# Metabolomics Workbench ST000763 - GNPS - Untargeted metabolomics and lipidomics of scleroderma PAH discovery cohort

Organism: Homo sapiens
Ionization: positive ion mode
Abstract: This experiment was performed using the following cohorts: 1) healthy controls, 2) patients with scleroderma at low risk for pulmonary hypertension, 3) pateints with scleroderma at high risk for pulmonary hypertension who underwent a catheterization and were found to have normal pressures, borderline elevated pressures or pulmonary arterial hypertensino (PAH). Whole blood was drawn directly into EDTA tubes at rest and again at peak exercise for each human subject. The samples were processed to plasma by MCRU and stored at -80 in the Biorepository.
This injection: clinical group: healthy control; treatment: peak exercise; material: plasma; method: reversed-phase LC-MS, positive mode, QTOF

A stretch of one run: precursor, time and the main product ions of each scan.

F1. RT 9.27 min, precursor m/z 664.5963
647.676:2
647.653:6
647.583:9
647.554:14
646.694:3
646.651:22
646.573:4
629.539:16
628.632:3
608.407:5
608.390:5
577.437:3
577.412:4
563.395:4
552.330:4
496.273:4
495.260:7
377.256:4
369.350:100
367.338:11
360.349:2
296.228:3
295.226:7
278.288:3
264.268:3
147.120:3

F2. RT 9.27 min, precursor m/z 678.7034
660.665:100
643.638:29
642.653:12
630.654:3
292.300:5
282.280:5
264.269:32
252.269:3

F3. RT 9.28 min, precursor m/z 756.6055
756.606:100
739.643:2
697.461:6
696.582:26
679.596:3
644.529:2
551.509:3
411.357:1
397.295:1
365.138:4
337.240:15
264.265:4
262.253:3
184.074:13
88.114:1

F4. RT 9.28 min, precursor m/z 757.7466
740.554:25
722.619:67
697.629:16
697.601:69
697.578:33
675.591:16
672.645:16
337.237:17
282.282:42
264.270:25
184.075:100
100.115:51
88.112:12

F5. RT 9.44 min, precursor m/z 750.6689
591.529:3
577.512:3
563.503:5
549.486:100
535.476:2
521.455:8
505.425:14
493.431:6
479.409:12
477.393:22
453.389:5
451.379:14
88.113:24

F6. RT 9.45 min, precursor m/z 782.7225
782.718:100
780.070:4
765.652:6
747.617:15
723.483:17
599.497:10
577.525:4
551.503:74
523.469:14
509.420:4
184.073:78
88.113:23

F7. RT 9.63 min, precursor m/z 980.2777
980.273:100
963.719:11
963.244:3
898.694:1
895.703:1
895.666:1
725.167:1
655.476:1
503.105:9
429.086:10
415.037:2
369.127:1
355.070:7
341.015:4
295.102:1
291.234:1
281.052:8
221.084:3
207.027:1
147.062:1

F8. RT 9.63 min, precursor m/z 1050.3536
1050.353:100
955.580:2
937.576:13
794.670:4
793.697:6
793.667:6
184.073:41
88.113:16

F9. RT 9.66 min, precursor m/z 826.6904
826.685:100
821.659:3
603.532:33
600.520:1
577.514:1
575.502:1
553.427:1
529.423:6
527.408:12
525.393:7
184.071:1
161.133:2

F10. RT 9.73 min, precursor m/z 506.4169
506.413:35
252.271:7
116.145:100
102.130:4
88.114:25
74.101:3

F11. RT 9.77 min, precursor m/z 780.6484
763.648:9
762.769:8
745.624:100
727.615:16
721.472:27
597.476:10
579.525:45
578.524:33
577.517:14
551.494:5
549.497:5
549.481:7
524.531:7
521.446:7
509.456:11
507.436:10
507.418:5
506.440:6
506.420:5
493.418:8
481.417:21
480.407:8
475.329:23
474.331:15
467.412:10
223.046:5
221.046:7
184.074:11

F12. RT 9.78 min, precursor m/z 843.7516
826.697:100
808.682:15
626.521:6
602.520:16
601.516:7
600.504:18
599.502:7
598.487:59
597.486:22
576.503:10
574.485:14
572.474:45
571.470:21
570.456:41
569.455:18
550.490:88
549.487:39
548.473:68
547.470:38
546.459:40
545.456:22
544.440:26
543.439:12
522.457:44
521.454:22
311.258:6
285.242:6
259.206:8

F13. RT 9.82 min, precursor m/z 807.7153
807.703:100
797.655:6
797.620:1
789.769:2
748.582:3
748.504:4
624.501:4
606.533:3
605.536:2
578.518:2
577.514:1
573.487:2
553.482:2
550.491:1
548.478:1
547.476:2
547.454:2
536.484:1
536.458:1
534.451:3
527.460:2
524.531:1
519.430:2
511.451:2
510.457:1
509.434:1
184.072:4
59.062:2

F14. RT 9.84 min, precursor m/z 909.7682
909.760:100
899.710:3
892.738:1
827.682:1
824.675:25
784.283:1
612.504:1
59.063:6

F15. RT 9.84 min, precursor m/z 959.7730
959.769:100
942.678:1
901.709:8
901.673:1
900.681:1
900.664:2
899.763:2
899.669:40
877.675:3
874.689:56
839.625:1
823.673:5
88.116:2
59.064:2

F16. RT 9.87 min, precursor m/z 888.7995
888.792:100
885.955:1
871.730:6
603.533:15
601.519:18
591.495:1
589.483:2
577.517:9
575.503:10
573.486:2
339.288:1
88.114:34

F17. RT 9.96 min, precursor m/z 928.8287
928.820:100
925.776:1
920.757:2
911.727:5
893.638:1
863.599:1
831.525:1
821.569:1
817.500:1
648.488:1
625.520:1
623.499:2
601.516:1
599.501:2
573.493:1
102.129:38
100.113:1
74.098:1

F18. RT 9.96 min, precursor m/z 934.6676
934.670:100
917.769:2
917.726:2
916.846:2
916.809:2
890.684:3
876.714:34
852.716:3
852.681:1
849.693:57
833.704:2
749.420:2
637.300:2
613.504:2
612.511:2
589.510:2
588.527:2
588.497:2

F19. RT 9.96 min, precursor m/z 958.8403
958.830:95
941.772:2
900.709:6
876.770:3
876.713:100
875.711:5
88.113:5

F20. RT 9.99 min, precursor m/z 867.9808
865.077:24
863.726:15
851.700:10
850.806:24
850.739:81
850.684:42
849.789:55
766.634:18
611.897:8
599.500:45
597.475:12
594.525:8
594.511:20
580.522:100
579.550:17
579.527:62
578.526:64
565.812:20
564.806:41
563.815:20
563.773:8
551.498:58
263.259:8
117.147:7
116.154:15
116.141:27
89.117:18
88.114:76

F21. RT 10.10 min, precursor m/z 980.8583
980.859:100
977.712:1
963.725:8
945.787:1
655.493:1
504.116:1
429.099:1
355.070:1
102.129:27
101.110:1

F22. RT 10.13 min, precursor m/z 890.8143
890.808:100
873.746:5
617.507:1
605.549:2
603.531:4
591.500:1
579.532:10
577.517:12
575.501:2
88.113:19

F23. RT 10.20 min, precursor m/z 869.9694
855.774:70
855.725:35
852.722:35
782.582:67
782.556:34
599.490:29
589.607:73
574.484:29
573.483:58
565.527:100
266.273:39
265.267:49
264.260:39
89.115:23

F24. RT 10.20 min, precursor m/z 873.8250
870.982:6
856.743:96
838.735:20
604.536:6
602.519:35
601.518:22
600.504:100
599.500:66
578.519:73
577.516:50
576.503:93
575.500:69
574.488:69
573.485:47
550.488:5
340.292:3
339.289:5
337.273:3
317.247:3
314.278:4
313.274:7
265.252:3
264.240:3
263.236:6
262.224:5
261.221:11
243.211:4
239.237:3

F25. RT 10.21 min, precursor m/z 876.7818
876.781:100
873.976:1
859.752:13
858.742:1
841.752:1
605.530:1
604.527:2
603.515:10
602.514:11
601.508:7
600.506:3
599.504:1
581.532:3
580.525:6
579.518:11
578.514:13
577.507:12
576.500:9
575.497:5
574.488:2
573.491:1
551.493:1
265.249:1
264.236:1
263.232:1
261.221:1

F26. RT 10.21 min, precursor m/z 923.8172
920.835:6
906.759:100
888.748:8
650.520:49
649.516:20
628.534:13
626.521:48
625.517:23
624.504:62
623.502:29
622.489:19
621.486:8
604.536:73
603.533:41
602.521:79
601.517:43
600.504:12
599.500:7
578.521:80
577.517:50
576.506:93
575.501:61
340.293:7
339.290:13
337.273:8
314.264:6
313.261:10
287.237:6

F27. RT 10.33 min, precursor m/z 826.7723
826.766:100
608.578:2
581.539:7
581.516:4
580.525:8
580.503:4
579.553:2
579.518:7
578.529:2
555.500:3
554.515:2
553.541:2
553.498:14
553.469:1
552.499:24
551.491:18
550.499:5
527.490:3
526.497:1
526.476:9
525.474:12
524.492:3
524.465:3
523.477:2
496.453:1
496.442:1
369.353:3
109.098:1

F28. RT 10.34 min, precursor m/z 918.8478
918.842:100
615.895:2
614.893:51
613.889:91
612.884:6
88.114:43

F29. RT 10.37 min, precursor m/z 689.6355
672.579:2
370.355:100
369.351:75
243.212:2
161.133:3
147.117:2

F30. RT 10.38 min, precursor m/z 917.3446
917.340:94
614.894:12
613.889:74
612.882:100
611.878:19
